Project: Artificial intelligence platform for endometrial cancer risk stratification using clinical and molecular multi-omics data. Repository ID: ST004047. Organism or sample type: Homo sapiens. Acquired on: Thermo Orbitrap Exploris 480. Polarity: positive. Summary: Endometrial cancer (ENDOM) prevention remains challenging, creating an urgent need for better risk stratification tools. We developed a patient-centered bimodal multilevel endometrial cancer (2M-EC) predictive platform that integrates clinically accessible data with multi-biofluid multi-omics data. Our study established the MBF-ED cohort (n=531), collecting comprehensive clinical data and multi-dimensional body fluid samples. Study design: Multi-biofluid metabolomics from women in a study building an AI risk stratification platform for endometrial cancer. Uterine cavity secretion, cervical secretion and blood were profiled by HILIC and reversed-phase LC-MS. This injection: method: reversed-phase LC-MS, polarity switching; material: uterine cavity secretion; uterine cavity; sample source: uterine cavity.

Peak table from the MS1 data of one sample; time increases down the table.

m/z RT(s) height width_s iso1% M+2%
113.107 628 6.1e5 13 - -
826.668 628 6.0e5 9 70 -
980.797 628 5.8e5 3 - -
812.544 628 3.4e6 7 51 14
722.511 628 1.5e6 5 - -
836.544 628 5.9e5 7 - -
627.535 629 3.4e6 7 40 28
796.621 629 2.9e6 8 52 -
675.543 630 5.7e6 6 44 11
102.123 630 1.9e6 3 - -
77.952 630 6.6e5 6 - -
727.576 630 5.1e5 8 - -
132.135 630 3.7e6 3 - -
792.551 630 7.7e5 5 47 -
429.372 630 5.3e5 3 - -
864.712 631 2.1e6 4 48 -
838.697 631 8.9e5 3 - -
479.443 631 8.7e5 4 - -
766.537 632 9.5e6 5 54 -
625.519 632 4.4e6 4 49 -
764.560 632 1.7e6 6 51 -
337.274 632 5.6e5 6 - -
798.629 632 5.1e5 9 - -
740.522 633 8.9e6 4 46 13
599.504 633 4.0e6 4 49 -
774.543 633 3.8e6 3 59 -
75.064 633 1.5e6 9 - -
385.274 633 8.9e5 5 - -
748.527 634 8.9e6 3 49 12
102.123 634 2.9e6 5 - -
792.589 634 1.8e6 12 51 -
607.508 634 7.3e5 5 - -
821.589 634 5.6e5 13 - -
834.601 634 6.0e6 10 59 16
130.159 634 1.9e6 28 - -
846.541 634 1.0e6 5 49 -
86.953 635 4.5e6 2 - -
89.843 635 2.6e6 5 - -
867.641 635 8.8e5 4 - -
816.589 635 7.6e5 10 - -
820.525 636 3.4e6 5 - -
744.554 636 3.2e6 5 46 19
925.700 636 2.3e6 4 61 -
899.685 636 8.3e6 5 62 23
913.700 636 5.9e6 4 57 15
157.170 636 2.2e6 12 - -
939.715 636 1.4e6 6 54 -
771.572 636 7.0e5 12 - -
87.064 637 4.4e6 10 - -
144.175 637 1.9e6 20 - -
87.176 637 1.1e6 5 - -
131.154 637 8.0e5 16 - -
820.686 638 1.6e6 4 43 -
821.529 638 1.5e6 6 44 -
132.134 638 4.3e6 10 - -
102.132 638 3.9e6 13 - -
132.145 638 2.0e6 22 - -
102.137 639 6.8e5 11 - -
790.574 640 4.4e6 10 54 -
782.475 640 1.9e6 11 - -
215.176 640 9.8e5 41 - -
172.170 640 6.9e5 14 - -
98.097 640 1.4e6 40 - -
91.095 640 1.0e6 11 - -
147.157 641 4.4e6 21 - -
133.145 641 1.0e6 20 - -
89.116 642 8.8e6 9 - -
116.144 642 4.5e6 20 11 -
101.108 642 2.2e6 16 - -
782.494 642 1.3e6 9 - -
119.129 642 1.3e6 9 - -
87.092 642 1.3e6 9 - -
73.084 642 1.1e6 20 - -
134.100 642 7.2e5 14 - -
1024.822 642 6.1e5 5 - -
860.615 642 6.0e5 7 68 -
813.619 642 5.6e5 4 - -
770.568 642 1.1e6 12 - -
840.622 643 8.2e6 11 52 20
115.136 643 1.8e6 14 - -
866.638 643 1.7e6 12 - -
104.135 643 1.7e6 16 - -
115.123 643 9.7e5 22 - -
126.128 643 9.6e5 21 - -
772.621 643 7.6e5 5 - -
160.170 643 6.2e5 22 - -
74.097 643 4.2e6 12 - -
114.128 643 4.1e6 16 13 -
144.138 643 2.9e6 26 13 -
766.575 643 2.3e6 8 64 -
117.102 643 2.1e6 12 - -
133.135 643 1.6e6 12 - -
119.120 643 1.4e6 18 - -
289.285 643 1.2e6 9 - -
870.595 643 7.4e5 3 - -
804.551 644 6.9e6 9 49 -
101.120 644 4.2e6 17 - -
117.139 644 3.7e6 14 - -
277.285 644 3.1e6 8 - -
102.133 644 2.6e6 6 - -
742.538 644 1.9e6 5 47 -
275.270 644 1.8e6 7 - -
830.566 644 1.7e6 7 44 -
89.109 644 7.5e5 13 - -
623.503 644 7.5e5 8 51 -
601.519 645 1.1e6 7 54 -
651.535 645 9.0e5 9 - -
603.534 645 9.4e5 4 - -
764.521 645 8.4e5 7 - -
740.522 645 5.3e5 5 - -
322.077 646 2.9e6 4 - -
118.128 646 1.9e6 25 - -
526.314 646 1.2e6 6 - -
304.067 646 1.2e6 4 - -
836.543 646 9.9e5 7 47 -
346.009 646 6.5e5 5 - -
102.092 647 8.6e6 11 - -
221.223 647 3.4e6 7 - -
627.534 647 2.1e6 7 32 -
812.545 647 1.5e6 6 42 -
341.305 647 9.9e5 5 - -
794.606 647 7.7e5 9 - -
118.086 647 6.8e5 16 - -
286.056 647 6.4e5 3 - -
524.299 647 6.0e5 5 - -
344.059 647 6.3e6 4 13 -
405.010 647 2.6e6 5 - -
366.041 647 2.2e6 6 - -
713.552 647 6.1e5 5 - -
496.421 648 6.6e6 5 31 -
758.569 648 6.3e6 5 49 -
603.024 648 3.6e6 4 18 -
496.340 648 3.5e6 5 22 -
625.006 648 2.8e6 5 - -
524.371 648 2.6e6 5 31 -
479.394 648 1.9e6 5 - -
426.991 648 1.8e6 4 - -
523.421 648 1.6e6 4 47 -
780.552 648 1.6e6 8 - -
388.023 648 1.6e6 4 - -
107.967 648 1.6e6 4 - -
567.447 648 1.3e6 5 - -
611.473 648 1.2e6 4 - -
646.987 648 1.2e6 4 - -
83.086 648 8.4e5 19 - -
522.356 648 8.0e5 5 - -
97.029 648 7.7e5 5 - -
408.369 648 7.4e5 4 - -
668.969 648 6.5e5 3 - -
74.726 648 6.0e5 3 - -
546.281 648 5.8e5 3 - -
338.342 648 5.0e5 7 - -
804.604 649 8.5e6 4 49 12
848.630 649 6.4e6 4 47 14
892.656 649 3.3e6 4 55 -
633.455 649 2.9e6 5 47 -
452.395 649 2.7e6 5 33 -
529.985 649 2.3e6 7 - -
435.368 649 2.0e6 5 36 -
477.360 649 2.0e6 4 59 -
80.050 649 1.7e6 17 - -
551.967 649 1.3e6 7 - -
520.336 649 1.0e6 6 - -
655.500 649 9.8e5 5 - -
543.398 649 9.6e5 4 63 -
410.005 649 8.5e5 4 - -
327.201 649 8.3e5 9 - -
283.175 649 8.3e5 17 - -
548.296 649 7.5e5 5 - -
828.551 649 6.9e5 7 - -
834.523 649 6.9e5 7 - -
641.494 649 6.2e5 6 - -
858.524 649 5.8e5 7 - -
597.469 649 5.4e5 3 - -
561.398 649 9.7e6 4 27 -
864.625 649 8.9e6 7 45 -
517.371 649 8.6e6 4 30 -
605.424 649 8.4e6 4 36 7
473.345 649 8.3e6 5 28 7
429.319 649 8.1e6 5 27 -
649.451 649 7.7e6 6 32 -
424.363 649 7.3e6 5 28 -
693.477 649 6.9e6 4 32 -
407.337 649 5.6e6 5 21 -
363.311 649 5.6e6 5 17 -
737.504 649 5.0e6 4 42 -
451.363 649 4.2e6 5 30 -
385.293 649 3.9e6 9 - -
495.389 649 3.9e6 5 37 -
539.415 649 3.7e6 3 25 -
164.921 649 3.6e6 6 - -
463.343 649 3.6e6 7 53 -
501.376 649 3.6e6 5 25 -
589.429 649 3.4e6 5 35 -
545.402 649 3.3e6 4 27 -
677.481 649 3.3e6 4 36 -
457.350 649 3.2e6 5 26 -
721.508 649 3.0e6 5 39 -
485.356 649 2.9e6 7 - -
825.555 649 2.8e6 3 28 -
